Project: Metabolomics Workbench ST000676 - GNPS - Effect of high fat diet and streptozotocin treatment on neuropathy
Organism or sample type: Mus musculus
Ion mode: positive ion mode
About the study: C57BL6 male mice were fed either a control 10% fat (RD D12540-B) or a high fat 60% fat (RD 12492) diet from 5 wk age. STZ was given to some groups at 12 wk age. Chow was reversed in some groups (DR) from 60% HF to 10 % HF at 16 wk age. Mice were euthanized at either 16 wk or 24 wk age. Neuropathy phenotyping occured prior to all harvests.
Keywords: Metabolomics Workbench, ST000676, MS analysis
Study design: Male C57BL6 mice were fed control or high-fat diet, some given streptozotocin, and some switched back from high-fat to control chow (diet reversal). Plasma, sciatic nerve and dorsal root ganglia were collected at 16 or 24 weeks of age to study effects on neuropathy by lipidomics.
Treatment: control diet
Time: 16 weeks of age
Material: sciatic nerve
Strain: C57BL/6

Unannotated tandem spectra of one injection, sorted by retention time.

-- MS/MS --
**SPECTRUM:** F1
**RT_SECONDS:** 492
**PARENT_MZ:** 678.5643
# mass/charge,I [%]
261.2174,1.93
263.2401,1.87
381.2993,11.13
383.3146,6.41
405.2978,7.82
407.3169,21.52
573.4814,27.86
643.5474,2.37
660.6426,3.52
678.5600,100.00

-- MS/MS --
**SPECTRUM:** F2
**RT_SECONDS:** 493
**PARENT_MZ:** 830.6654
# mass/charge,I [%]
264.2674,5.70
265.2705,5.41
630.6129,4.45
631.6199,8.41
632.6234,24.49
633.5775,6.35
649.6281,10.28
650.6351,34.57
668.6511,16.15
812.6851,100.00

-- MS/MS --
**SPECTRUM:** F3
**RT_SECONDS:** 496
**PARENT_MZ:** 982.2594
# mass/charge,I [%]
267.0016,1.41
281.0478,3.37
341.0185,3.71
355.0680,11.47
371.1020,14.45
429.0866,6.19
445.1199,9.06
503.1022,1.37
519.1459,1.36
982.2556,100.00

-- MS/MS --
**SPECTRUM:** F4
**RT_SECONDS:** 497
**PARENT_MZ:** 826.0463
# mass/charge,I [%]
262.2533,11.11
263.2555,6.08
627.6232,11.33
644.6291,4.85
645.6298,45.02
663.6494,6.57
766.6094,4.17
807.6896,100.00
808.6827,3.56

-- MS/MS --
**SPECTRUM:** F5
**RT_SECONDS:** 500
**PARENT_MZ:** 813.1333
# mass/charge,I [%]
264.2680,35.30
282.2783,4.20
602.6163,3.18
614.6220,18.13
616.6339,3.55
632.6324,57.23
633.6354,7.73
650.6426,10.08
794.6840,100.00
795.6879,20.47

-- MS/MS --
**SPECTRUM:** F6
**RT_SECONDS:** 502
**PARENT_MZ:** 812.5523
# mass/charge,I [%]
252.2689,3.44
264.2683,13.59
282.2791,4.67
602.6232,5.39
614.6221,22.88
616.6387,5.96
632.6320,52.49
650.6435,13.12
794.6843,100.00

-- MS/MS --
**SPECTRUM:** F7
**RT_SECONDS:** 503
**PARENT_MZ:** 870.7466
# mass/charge,I [%]
59.0632,3.79
184.0727,2.44
264.2685,3.42
614.6216,3.62
632.6326,16.25
650.6424,2.70
794.6847,37.62
812.6959,11.61
867.9655,1.53
870.7435,100.00

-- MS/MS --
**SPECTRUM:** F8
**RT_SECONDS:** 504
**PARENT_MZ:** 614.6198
# mass/charge,I [%]
264.2682,54.79
313.2732,12.01
327.2907,3.31
341.3052,14.43
579.5334,29.81
614.6205,100.00

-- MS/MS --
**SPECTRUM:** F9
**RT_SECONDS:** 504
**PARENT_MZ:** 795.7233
# mass/charge,I [%]
252.2687,10.85
264.2684,100.00
265.2716,65.67
282.2789,8.69
603.6264,12.56
614.6215,17.91
615.6252,96.57
617.6383,26.49
633.6364,50.00
793.1486,11.00

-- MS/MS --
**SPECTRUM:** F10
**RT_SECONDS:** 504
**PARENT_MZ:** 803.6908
# mass/charge,I [%]
184.0728,17.59
185.0769,0.67
661.6126,1.62
662.6143,16.87
803.6888,100.00

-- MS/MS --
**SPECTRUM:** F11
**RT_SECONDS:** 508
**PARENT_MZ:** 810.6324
# mass/charge,I [%]
264.2678,3.03
392.2904,9.41
419.3503,20.95
421.3671,3.96
630.6171,6.97
648.6295,1.72
669.6165,8.61
751.5240,1.66
792.6619,14.09
810.6362,100.00

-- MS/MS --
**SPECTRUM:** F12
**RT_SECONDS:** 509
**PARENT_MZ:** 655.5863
# mass/charge,I [%]
355.2843,4.33
356.2853,5.34
381.2992,47.62
382.3027,59.05
383.3138,33.48
384.3181,43.79
549.4899,19.29
550.4874,100.00
637.6531,12.17
638.5435,3.83

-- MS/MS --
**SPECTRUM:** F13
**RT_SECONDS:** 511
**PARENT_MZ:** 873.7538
# mass/charge,I [%]
184.0729,29.57
185.0759,5.60
186.0773,3.15
652.6605,3.29
653.6592,10.50
676.6561,17.96
688.6281,29.02
694.6674,44.53
815.6970,100.00
856.7183,43.77

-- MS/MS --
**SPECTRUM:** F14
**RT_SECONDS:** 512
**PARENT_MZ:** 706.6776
# mass/charge,I [%]
184.0728,28.83
263.2374,5.16
407.3189,16.23
409.3313,82.14
435.3457,97.92
573.4868,100.00
591.5264,9.28
601.5236,30.91
689.5703,19.86
706.6737,24.34

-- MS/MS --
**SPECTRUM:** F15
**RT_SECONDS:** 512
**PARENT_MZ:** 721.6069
# mass/charge,I [%]
59.0633,10.50
184.0782,8.35
283.2807,2.28
606.5499,20.58
703.6789,5.40
721.6016,100.00

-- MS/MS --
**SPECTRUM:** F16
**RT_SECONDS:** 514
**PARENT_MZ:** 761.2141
# mass/charge,I [%]
184.0718,21.90
281.0550,5.84
282.0496,3.71
284.0553,2.17
356.0653,2.29
416.0395,2.62
417.0304,2.04
431.0885,4.59
506.1078,2.25
761.2178,100.00

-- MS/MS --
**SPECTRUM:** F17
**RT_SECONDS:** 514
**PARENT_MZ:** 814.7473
# mass/charge,I [%]
184.0727,3.80
284.2945,4.97
368.3886,3.04
616.6359,3.31
634.6461,48.80
652.6564,100.00
796.6957,4.39

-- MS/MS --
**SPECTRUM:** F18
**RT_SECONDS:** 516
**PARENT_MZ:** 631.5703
# mass/charge,I [%]
147.1123,1.38
185.1352,1.55
262.2587,1.48
263.2516,1.85
264.2664,3.71
287.2339,12.20
361.2702,3.47
613.5459,5.65
613.5872,8.75
631.5679,100.00

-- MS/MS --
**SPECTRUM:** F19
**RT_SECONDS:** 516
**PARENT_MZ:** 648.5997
# mass/charge,I [%]
262.2533,26.09
264.2669,10.93
265.2697,4.78
280.2600,4.94
287.2355,8.52
361.2769,6.72
612.5988,10.33
613.5623,12.64
630.6170,100.00
631.5642,33.61

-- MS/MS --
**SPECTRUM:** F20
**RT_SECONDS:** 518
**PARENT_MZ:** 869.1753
# mass/charge,I [%]
184.0722,69.61
663.6094,12.45
684.6003,15.00
685.5898,23.07
809.5966,43.49
844.6781,82.00
845.6800,62.39
866.6565,100.00
867.6588,73.29
869.1750,73.91

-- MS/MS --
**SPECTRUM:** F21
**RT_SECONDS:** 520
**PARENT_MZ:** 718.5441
# mass/charge,I [%]
184.0731,6.63
282.2786,17.59
308.2952,4.02
313.2759,3.38
339.2896,18.12
577.5201,33.28
603.5341,45.36
700.5305,2.80
701.5208,2.06
718.5505,100.00

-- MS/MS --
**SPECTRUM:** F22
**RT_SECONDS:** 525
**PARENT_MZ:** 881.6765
# mass/charge,I [%]
184.0737,5.52
740.6664,3.84
822.6112,2.95
844.6802,9.32
845.6843,5.70
846.6960,3.03
866.6602,7.86
867.6600,7.14
870.6850,12.74
881.6773,100.00

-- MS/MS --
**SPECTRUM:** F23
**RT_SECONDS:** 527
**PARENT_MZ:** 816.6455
# mass/charge,I [%]
184.0728,44.75
185.0761,5.14
675.6255,100.00

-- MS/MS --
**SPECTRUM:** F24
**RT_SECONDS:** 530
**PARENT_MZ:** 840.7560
# mass/charge,I [%]
264.2686,15.05
642.6531,13.10
660.6641,43.99
678.6743,7.07
822.7156,100.00

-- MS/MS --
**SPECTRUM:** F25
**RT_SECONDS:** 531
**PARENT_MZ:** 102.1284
# mass/charge,I [%]
58.0677,3.07
60.0471,86.57
60.0836,28.08
74.0993,3.81
84.0831,2.95
102.1277,100.00

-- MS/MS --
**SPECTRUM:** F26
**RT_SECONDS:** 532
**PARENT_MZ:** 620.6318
# mass/charge,I [%]
252.2637,1.01
254.2812,1.53
266.2816,16.55
284.2976,3.82
354.3746,3.62
354.4013,1.72
525.2246,0.94
555.2594,1.61
602.6215,22.96
620.6251,100.00

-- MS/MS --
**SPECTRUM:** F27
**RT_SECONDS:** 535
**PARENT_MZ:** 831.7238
# mass/charge,I [%]
689.6417,16.21
690.6442,100.00

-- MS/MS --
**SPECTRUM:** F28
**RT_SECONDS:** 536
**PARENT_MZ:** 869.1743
# mass/charge,I [%]
184.0735,100.00
684.6097,24.50
685.5874,38.22
689.6370,51.80
690.6526,65.15
808.5944,37.72
844.6946,40.82
845.6986,31.11
866.6746,48.90
867.6530,32.18

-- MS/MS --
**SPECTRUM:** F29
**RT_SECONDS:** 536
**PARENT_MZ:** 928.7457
# mass/charge,I [%]
184.0729,5.95
868.6082,12.73
870.6912,100.00
928.7460,27.54

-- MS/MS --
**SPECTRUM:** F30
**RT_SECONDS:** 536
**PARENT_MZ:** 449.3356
# mass/charge,I [%]
59.0629,54.74
163.0139,1.92
307.1874,3.52
321.2091,3.59
321.2268,1.80
322.2236,3.60
449.3322,100.00

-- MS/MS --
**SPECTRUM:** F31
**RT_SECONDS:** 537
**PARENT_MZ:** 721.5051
# mass/charge,I [%]
59.0629,3.04
184.0741,3.38
549.4916,4.25
550.4942,18.60
580.5323,2.91
606.5527,20.72
686.6056,7.24
704.5923,3.21
713.5400,1.84
721.5071,100.00

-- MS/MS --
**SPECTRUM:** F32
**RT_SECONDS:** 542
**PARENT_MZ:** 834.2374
# mass/charge,I [%]
184.0728,8.35
355.0715,8.15
357.0738,6.63
431.0864,6.04
690.6195,6.08
690.6463,14.90
691.6357,11.77
692.6577,57.81
693.6482,10.41
834.2413,100.00

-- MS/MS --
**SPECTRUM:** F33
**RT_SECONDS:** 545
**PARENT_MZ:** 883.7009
# mass/charge,I [%]
184.0727,8.50
711.6246,5.83
835.6147,11.04
872.7063,100.00
873.7118,4.36
883.6933,26.51

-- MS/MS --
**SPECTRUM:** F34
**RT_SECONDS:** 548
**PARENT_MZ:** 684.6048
# mass/charge,I [%]
411.3443,57.96
439.3770,17.40
467.4080,13.50
495.4380,4.12
523.4719,9.00
551.5014,29.81
684.6099,100.00

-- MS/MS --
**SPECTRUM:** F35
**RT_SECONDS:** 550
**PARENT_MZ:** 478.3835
# mass/charge,I [%]
88.1129,100.00
305.2344,8.43
306.2322,5.20
443.2535,3.91
448.3373,10.22
478.3890,97.02

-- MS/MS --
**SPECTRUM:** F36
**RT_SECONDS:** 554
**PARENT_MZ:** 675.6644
# mass/charge,I [%]
360.3524,21.95
640.6276,100.00
658.6371,3.43
675.6652,13.27

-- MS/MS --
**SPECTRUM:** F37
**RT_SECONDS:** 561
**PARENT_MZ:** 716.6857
# mass/charge,I [%]
59.0632,11.29
184.0727,2.52
325.2668,4.53
339.2898,20.14
378.2752,7.24
575.5023,19.53
575.5433,3.57
601.5118,75.17
699.4877,8.98
716.6895,100.00

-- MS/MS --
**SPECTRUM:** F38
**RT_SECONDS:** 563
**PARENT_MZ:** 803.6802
# mass/charge,I [%]
59.0641,2.53
184.0719,3.47
413.2643,17.27
623.6132,1.55
641.6256,2.47
662.6154,13.24
688.6097,1.54
688.6372,3.18
743.6169,1.63
803.6744,100.00

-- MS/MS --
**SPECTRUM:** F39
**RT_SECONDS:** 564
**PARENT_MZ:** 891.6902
# mass/charge,I [%]
576.5072,14.94
577.5170,27.98
578.5220,54.65
591.4929,21.10
592.4998,41.66
617.5167,17.53
618.5173,45.58
620.5262,17.62
874.7451,14.56
891.6813,100.00

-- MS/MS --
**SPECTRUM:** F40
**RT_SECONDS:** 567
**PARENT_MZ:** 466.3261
# mass/charge,I [%]
294.3155,37.16
301.1445,1.51
312.3248,20.26
378.3722,8.37
392.2890,4.18
395.3888,1.48
448.3250,12.79
449.4399,9.66
466.3273,100.00

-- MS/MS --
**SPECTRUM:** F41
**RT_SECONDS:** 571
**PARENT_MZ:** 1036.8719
# mass/charge,I [%]
264.2657,3.60
574.5533,11.69
592.5641,10.62
1018.8621,100.00
1036.8639,54.83

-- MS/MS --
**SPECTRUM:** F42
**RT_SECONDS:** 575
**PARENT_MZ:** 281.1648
# mass/charge,I [%]
121.0277,3.74
122.0301,3.01
149.0227,56.25
150.0254,95.12
151.0281,100.00
206.0897,7.96
207.0912,20.57
281.1625,17.61

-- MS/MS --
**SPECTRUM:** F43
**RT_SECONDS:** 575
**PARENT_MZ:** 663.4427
# mass/charge,I [%]
383.1384,2.52
439.2012,8.73
495.2640,26.76
551.3312,23.67
607.3873,30.00
645.6037,2.57
663.4452,100.00

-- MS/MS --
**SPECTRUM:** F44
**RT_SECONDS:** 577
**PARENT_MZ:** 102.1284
# mass/charge,I [%]
57.0750,2.74
58.0678,5.47
60.0469,75.00
60.0834,28.64
74.0959,3.11
102.1275,100.00

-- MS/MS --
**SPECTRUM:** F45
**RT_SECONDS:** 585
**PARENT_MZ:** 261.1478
# mass/charge,I [%]
55.0587,9.69
98.9771,100.00
99.9729,34.85
124.1156,9.71
140.0009,15.46
141.0014,31.03
159.0260,10.98
160.0413,5.51
201.0703,18.53

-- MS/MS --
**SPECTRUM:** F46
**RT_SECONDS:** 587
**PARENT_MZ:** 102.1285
# mass/charge,I [%]
58.0684,7.80
60.0468,99.32
60.0829,25.27
74.0974,5.02
102.1269,100.00

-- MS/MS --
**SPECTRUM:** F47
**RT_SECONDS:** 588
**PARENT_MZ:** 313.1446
# mass/charge,I [%]
91.0557,82.76
149.0228,100.00
205.0847,50.34
239.0705,7.35
253.2176,4.65
271.9308,3.62
295.2131,3.77
296.1901,11.32
296.2314,8.81
313.1404,34.84

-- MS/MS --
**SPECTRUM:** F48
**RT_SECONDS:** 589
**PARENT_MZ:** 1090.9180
# mass/charge,I [%]
628.5995,11.67
646.6088,12.21
1072.9097,100.00
1090.9122,95.85

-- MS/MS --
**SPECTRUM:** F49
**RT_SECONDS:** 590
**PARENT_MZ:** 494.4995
# mass/charge,I [%]
102.1298,2.99
103.1344,1.58
277.2201,0.94
293.1963,1.45
322.3458,1.01
325.2250,1.15
420.4300,3.04
476.2309,8.48
477.4801,12.72
494.5030,100.00

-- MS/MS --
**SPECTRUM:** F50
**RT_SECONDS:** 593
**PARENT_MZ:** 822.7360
# mass/charge,I [%]
521.4490,1.59
522.4497,1.62
547.4673,2.55
548.4717,8.41
549.4760,20.08
550.4788,28.08
551.4830,16.22
578.5078,1.36
805.6950,1.98
822.7334,100.00

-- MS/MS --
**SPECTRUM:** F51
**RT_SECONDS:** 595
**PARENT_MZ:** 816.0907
# mass/charge,I [%]
184.0733,100.00
185.0762,3.19

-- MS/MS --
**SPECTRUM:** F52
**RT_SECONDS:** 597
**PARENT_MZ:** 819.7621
# mass/charge,I [%]
521.4548,30.95
522.4583,51.30
545.4552,25.51
546.4581,50.25
547.4702,55.60
548.4732,100.00
573.4857,28.97
574.4894,64.22
576.5046,41.39
802.6971,26.33

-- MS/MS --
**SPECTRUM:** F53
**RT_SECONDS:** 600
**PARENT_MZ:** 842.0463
# mass/charge,I [%]
184.0720,100.00
265.2656,5.39
423.4295,6.81
495.4599,5.52
496.4390,22.11
656.5527,6.35
825.6981,9.50

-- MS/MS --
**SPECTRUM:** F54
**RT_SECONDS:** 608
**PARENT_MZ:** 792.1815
# mass/charge,I [%]
184.0680,54.24
264.2657,52.37
519.4331,40.41
521.4568,100.00
547.4547,29.63
549.4734,23.75
606.5537,99.82
607.5624,74.93

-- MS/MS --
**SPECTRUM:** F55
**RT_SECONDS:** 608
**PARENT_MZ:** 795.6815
# mass/charge,I [%]
496.4419,9.43
521.4539,58.79
522.4576,100.00
523.4694,35.55
524.4728,63.48
549.4855,38.96
550.4885,78.17
551.4992,9.00
552.5048,19.86
578.5203,10.05

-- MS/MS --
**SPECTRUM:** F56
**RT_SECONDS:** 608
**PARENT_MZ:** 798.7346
# mass/charge,I [%]
523.4664,11.96
524.4656,21.62
525.4666,14.18
526.4797,6.40
550.4910,3.41
551.4891,5.64
552.4948,10.35
553.4979,9.55
780.6475,5.29
798.7269,100.00

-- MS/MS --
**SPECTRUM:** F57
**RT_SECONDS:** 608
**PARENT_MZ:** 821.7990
# mass/charge,I [%]
521.4537,31.05
522.4569,40.50
524.4733,23.08
547.4680,59.08
548.4717,79.20
549.4828,73.14
550.4868,100.00
575.5003,31.86
576.5031,49.27
804.7126,19.78

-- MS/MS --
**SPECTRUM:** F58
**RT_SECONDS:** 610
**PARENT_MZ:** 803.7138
# mass/charge,I [%]
237.2240,2.37
523.4700,7.75
547.4700,18.44
549.4901,33.84
575.5102,7.48
577.5121,2.25
662.6290,2.49
688.6223,2.35
785.6879,4.20
803.7047,100.00

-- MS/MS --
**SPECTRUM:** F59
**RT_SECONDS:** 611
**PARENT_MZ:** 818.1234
# mass/charge,I [%]
86.0951,3.25
184.0723,100.00
185.0748,12.89
547.4628,22.06
547.4801,4.15
633.5600,12.51
633.5910,5.36
730.5797,9.59
731.5719,3.84
760.6014,10.76

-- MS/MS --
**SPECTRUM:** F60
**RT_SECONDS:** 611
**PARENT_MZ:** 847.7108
# mass/charge,I [%]
547.4708,53.27
548.4742,62.74
549.4860,54.30
550.4891,62.45
573.4866,57.13
574.4896,71.68
575.5008,83.94
576.5046,100.00
602.5223,32.18
830.7302,47.97

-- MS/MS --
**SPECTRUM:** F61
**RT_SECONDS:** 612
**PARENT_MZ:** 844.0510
# mass/charge,I [%]
124.9980,4.28
184.0718,100.00
185.0822,8.25
523.4631,6.67
571.4702,4.35
572.4680,5.67
573.4836,7.85
659.6008,13.10
689.6476,7.66
841.0064,4.23

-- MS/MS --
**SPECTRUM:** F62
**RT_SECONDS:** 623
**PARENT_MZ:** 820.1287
# mass/charge,I [%]
184.0736,16.10
185.0628,4.76
521.4365,3.99
521.4520,16.98
547.4677,100.00
548.4930,16.39
549.4669,33.54
549.4960,69.58
575.4984,19.93
762.6074,7.24

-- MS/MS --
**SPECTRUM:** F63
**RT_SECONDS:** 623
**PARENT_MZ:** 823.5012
# mass/charge,I [%]
523.4706,13.00
524.4750,18.20
549.4864,93.60
550.4894,100.00
551.5012,44.75
552.5051,61.28
577.5185,13.57
578.5220,24.06
806.7295,3.30

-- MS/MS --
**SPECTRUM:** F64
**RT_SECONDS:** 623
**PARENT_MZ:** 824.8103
# mass/charge,I [%]
523.4677,5.14
524.4737,12.17
525.4772,11.16
549.4868,32.30
550.4893,87.06
551.4930,100.00
552.5047,44.46
553.5086,47.17
578.5216,13.90
579.5256,16.54

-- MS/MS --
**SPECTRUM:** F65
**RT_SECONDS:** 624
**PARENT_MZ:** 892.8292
# mass/charge,I [%]
59.0632,1.03
88.1130,23.67
549.4813,1.04
550.4851,1.12
575.5023,1.08
576.4976,1.68
577.5263,1.23
578.5190,1.33
857.7102,1.44
892.8242,100.00

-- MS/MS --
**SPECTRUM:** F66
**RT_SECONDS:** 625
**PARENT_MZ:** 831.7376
# mass/charge,I [%]
184.0710,1.65
313.2721,1.14
549.4835,15.70
551.5004,13.17
575.4992,34.30
577.5182,16.06
603.5386,2.07
690.6493,9.16
813.7383,1.76
831.7393,100.00

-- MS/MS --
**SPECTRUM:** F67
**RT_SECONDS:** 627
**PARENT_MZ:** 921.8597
# mass/charge,I [%]
88.1129,6.21
612.8850,3.48
613.8871,15.61
614.8915,56.51
615.8963,100.00
616.8988,98.02
617.8987,15.89
633.8582,5.36
918.7726,4.19
921.8589,36.52

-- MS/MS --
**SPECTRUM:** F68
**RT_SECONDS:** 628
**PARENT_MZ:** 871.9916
# mass/charge,I [%]
184.0726,100.00
185.0756,10.61
573.4840,4.38
574.4993,4.27
686.6111,7.49
687.6249,7.52
868.9125,4.23

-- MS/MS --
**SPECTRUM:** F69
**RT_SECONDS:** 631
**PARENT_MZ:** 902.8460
# mass/charge,I [%]
578.5214,10.76
579.5244,10.49
601.5169,28.25
602.5225,63.51
603.5289,100.00
604.5375,35.94
605.5404,40.15
628.5378,11.68
629.5414,17.60
885.7818,37.32

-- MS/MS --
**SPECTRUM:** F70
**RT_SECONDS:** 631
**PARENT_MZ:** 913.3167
# mass/charge,I [%]
591.5259,1.69
607.8497,1.92
608.8579,17.33
609.8657,20.12
610.8730,17.81
611.8748,11.93
612.8845,6.19
613.8931,2.51
905.7576,1.80
913.3209,100.00

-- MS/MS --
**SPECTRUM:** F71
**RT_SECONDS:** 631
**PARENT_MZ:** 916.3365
# mass/charge,I [%]
610.8753,3.70
611.8794,38.84
612.8851,35.18
613.8890,14.78
614.8996,1.58
916.3396,100.00

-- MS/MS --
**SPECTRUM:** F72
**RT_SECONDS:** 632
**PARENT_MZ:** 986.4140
# mass/charge,I [%]
88.1123,100.00
102.1246,92.54
928.7759,67.37

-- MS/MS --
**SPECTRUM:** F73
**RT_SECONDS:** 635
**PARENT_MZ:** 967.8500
# mass/charge,I [%]
59.0631,4.48
551.5058,1.88
880.6478,1.32
882.7581,11.70
907.6708,0.80
907.7164,8.72
907.7641,2.81
908.6655,0.80
931.7157,1.22
967.8409,100.00

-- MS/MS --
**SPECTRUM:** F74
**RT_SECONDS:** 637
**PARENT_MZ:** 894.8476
# mass/charge,I [%]
88.1133,19.34
184.0731,2.25
551.5032,1.29
552.5032,1.63
577.5157,3.53
578.5186,6.01
711.6201,2.62
834.7645,2.46
835.6087,4.94
894.8406,100.00

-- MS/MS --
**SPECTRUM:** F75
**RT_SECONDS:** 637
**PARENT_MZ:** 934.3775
# mass/charge,I [%]
74.0978,6.80
102.1281,100.00
613.8873,14.99
629.9202,35.22
934.3761,59.42

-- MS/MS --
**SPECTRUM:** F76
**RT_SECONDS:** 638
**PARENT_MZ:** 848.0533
# mass/charge,I [%]
184.0717,42.02
548.4775,40.43
549.4837,47.16
550.4945,30.95
573.4837,30.19
574.4860,41.91
575.5043,100.00
576.5082,87.55
577.5234,29.19
760.5779,27.03

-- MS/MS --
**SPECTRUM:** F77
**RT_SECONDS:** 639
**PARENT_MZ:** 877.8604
# mass/charge,I [%]
575.5011,20.09
576.5045,32.91
577.5144,83.15
578.5179,100.00
580.5314,14.99
603.5303,65.48
604.5343,86.91
605.5494,17.85
606.5483,24.78
860.7761,22.18

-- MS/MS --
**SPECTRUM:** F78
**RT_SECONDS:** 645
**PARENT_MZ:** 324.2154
# mass/charge,I [%]
149.0219,61.56
205.0853,40.24
264.1383,2.12
279.1597,58.43
289.2047,4.43
289.2395,8.86
307.1713,3.42
307.2343,2.28
324.2157,100.00

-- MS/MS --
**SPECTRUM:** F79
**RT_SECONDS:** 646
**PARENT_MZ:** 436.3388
# mass/charge,I [%]
149.0225,35.16
167.0388,5.74
217.0548,5.45
261.0358,16.74
279.1587,14.21
315.9264,5.26
377.1277,30.69
391.2832,60.84
419.3226,10.60
436.3414,100.00

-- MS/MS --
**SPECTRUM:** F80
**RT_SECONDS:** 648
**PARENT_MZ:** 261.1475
# mass/charge,I [%]
98.9754,100.00
141.0065,28.28
142.0369,12.61
160.0021,30.11
160.0296,26.77
202.0847,22.56
226.1872,31.83

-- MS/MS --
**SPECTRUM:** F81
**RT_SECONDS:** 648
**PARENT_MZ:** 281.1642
# mass/charge,I [%]
121.0295,3.28
122.0317,3.27
123.0339,3.48
149.0229,65.77
150.0262,82.47
151.0281,100.00
205.0845,4.65
206.0887,9.08
207.0903,20.83
281.1649,24.77

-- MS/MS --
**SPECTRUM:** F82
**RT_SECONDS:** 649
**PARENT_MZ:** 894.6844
# mass/charge,I [%]
59.0629,4.29
184.0723,1.35
551.5009,1.73
579.5286,2.56
689.6441,1.96
711.6182,5.03
835.6121,10.22
891.8273,0.95
891.9767,0.97
894.6891,100.00

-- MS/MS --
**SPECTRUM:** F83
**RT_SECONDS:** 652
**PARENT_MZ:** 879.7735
# mass/charge,I [%]
551.5033,4.24
552.5048,6.84
577.5173,58.30
578.5205,91.78
579.5321,45.78
580.5359,76.87
605.5483,55.80
606.5523,100.00
608.5648,6.28
862.7864,4.55

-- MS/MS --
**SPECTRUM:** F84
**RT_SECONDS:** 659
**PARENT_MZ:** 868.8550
# mass/charge,I [%]
579.5314,29.18
580.5353,91.82
581.5388,100.00

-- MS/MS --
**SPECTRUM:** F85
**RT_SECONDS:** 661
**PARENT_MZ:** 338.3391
# mass/charge,I [%]
59.0629,62.23
60.0658,9.46
60.0829,19.85
88.1134,2.58
149.0229,5.25
279.1592,5.01
303.3037,4.53
321.2465,2.42
321.3118,8.16
338.3417,100.00

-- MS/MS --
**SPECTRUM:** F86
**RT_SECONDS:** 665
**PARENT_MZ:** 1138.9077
# mass/charge,I [%]
459.2467,3.12
502.2889,36.35
752.5543,26.22
1138.9095,100.00

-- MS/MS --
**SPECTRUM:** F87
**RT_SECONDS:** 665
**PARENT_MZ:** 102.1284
# mass/charge,I [%]
58.0674,11.19
60.0468,100.00
60.0833,25.81
74.0981,7.33
102.1270,97.51

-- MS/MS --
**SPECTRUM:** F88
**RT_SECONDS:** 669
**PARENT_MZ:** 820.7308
# mass/charge,I [%]
521.4599,5.98
523.4595,2.20
547.4684,22.12
549.4847,39.33
575.4980,9.03
577.5159,2.22
762.5708,2.11
785.6566,1.98
803.6833,2.35
820.7344,100.00

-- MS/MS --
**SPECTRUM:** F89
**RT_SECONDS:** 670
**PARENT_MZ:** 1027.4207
# mass/charge,I [%]
633.9221,5.49
634.9302,79.30
635.9578,4.40
759.9824,7.21
760.0083,9.01
760.0377,9.01
989.8615,8.92
1027.4269,100.00

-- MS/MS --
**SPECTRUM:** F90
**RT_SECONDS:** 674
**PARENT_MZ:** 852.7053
# mass/charge,I [%]
551.4981,5.27
552.5053,3.69
553.5074,3.56
577.5032,1.16
577.5223,1.36
578.5224,8.57
579.5269,18.16
711.6349,1.12
792.4432,0.74
852.7094,100.00

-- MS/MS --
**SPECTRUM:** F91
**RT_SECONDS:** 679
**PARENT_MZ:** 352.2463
# mass/charge,I [%]
74.0979,100.00
291.9478,3.01
352.2509,54.10

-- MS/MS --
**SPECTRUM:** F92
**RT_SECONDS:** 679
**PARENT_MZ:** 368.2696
# mass/charge,I [%]
88.1129,100.00
89.1156,39.67
90.1178,6.74
199.9661,3.46
322.3031,4.71
333.2882,4.47
368.2645,74.80

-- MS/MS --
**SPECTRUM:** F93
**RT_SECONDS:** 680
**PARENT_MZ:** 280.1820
# mass/charge,I [%]
121.0293,4.90
122.0328,3.99
149.0233,99.32
150.0267,100.00
205.0844,6.76
206.0890,15.69

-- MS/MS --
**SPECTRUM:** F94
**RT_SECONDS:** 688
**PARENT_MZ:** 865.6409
# mass/charge,I [%]
577.5151,8.90
592.5226,16.08
682.5859,16.21
724.4955,15.61
782.5682,17.91
783.5695,100.00
805.5946,25.28
806.5615,21.31
806.6007,15.63
807.5869,10.80

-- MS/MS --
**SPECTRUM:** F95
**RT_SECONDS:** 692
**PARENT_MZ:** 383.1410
# mass/charge,I [%]
301.1404,100.00
383.1421,10.26

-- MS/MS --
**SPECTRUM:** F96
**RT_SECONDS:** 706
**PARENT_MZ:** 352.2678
# mass/charge,I [%]
74.0978,100.00

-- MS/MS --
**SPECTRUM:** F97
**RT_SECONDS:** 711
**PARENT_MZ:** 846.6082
# mass/charge,I [%]
184.0724,16.50
547.4704,14.30
549.4863,12.14
573.4864,15.20
575.5016,35.04
661.6060,100.00
788.6148,20.34
829.7243,4.26
846.6102,45.57

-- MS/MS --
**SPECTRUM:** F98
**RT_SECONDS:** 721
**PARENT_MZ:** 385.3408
# mass/charge,I [%]
59.0626,3.82
297.3004,3.73
301.1341,3.61
302.1460,3.62
303.1483,22.47
324.9513,3.06
324.9680,3.67
367.3359,12.45
368.3898,7.74
385.3434,100.00

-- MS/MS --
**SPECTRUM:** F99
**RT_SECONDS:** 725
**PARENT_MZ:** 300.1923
# mass/charge,I [%]
88.1122,15.65
89.0611,10.16
130.9382,13.05
133.0856,13.15
197.9484,14.86
239.9974,45.95
265.1770,10.83
265.2127,11.69
283.1760,100.00
283.2608,24.16

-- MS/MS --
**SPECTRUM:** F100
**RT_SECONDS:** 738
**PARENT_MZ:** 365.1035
# mass/charge,I [%]
88.1126,3.92
149.0218,11.44
203.0534,5.57
205.0860,5.99
279.1540,4.96
304.9578,5.89
320.2943,35.96
320.9831,5.68
330.2621,3.92
365.1076,100.00

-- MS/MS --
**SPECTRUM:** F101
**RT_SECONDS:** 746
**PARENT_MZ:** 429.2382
# mass/charge,I [%]
88.1116,1.46
248.9731,0.89
308.9661,1.06
321.2036,1.32
324.9019,0.97
369.2079,1.00
371.1484,1.41
371.1668,2.99
383.3297,14.16
429.2397,100.00
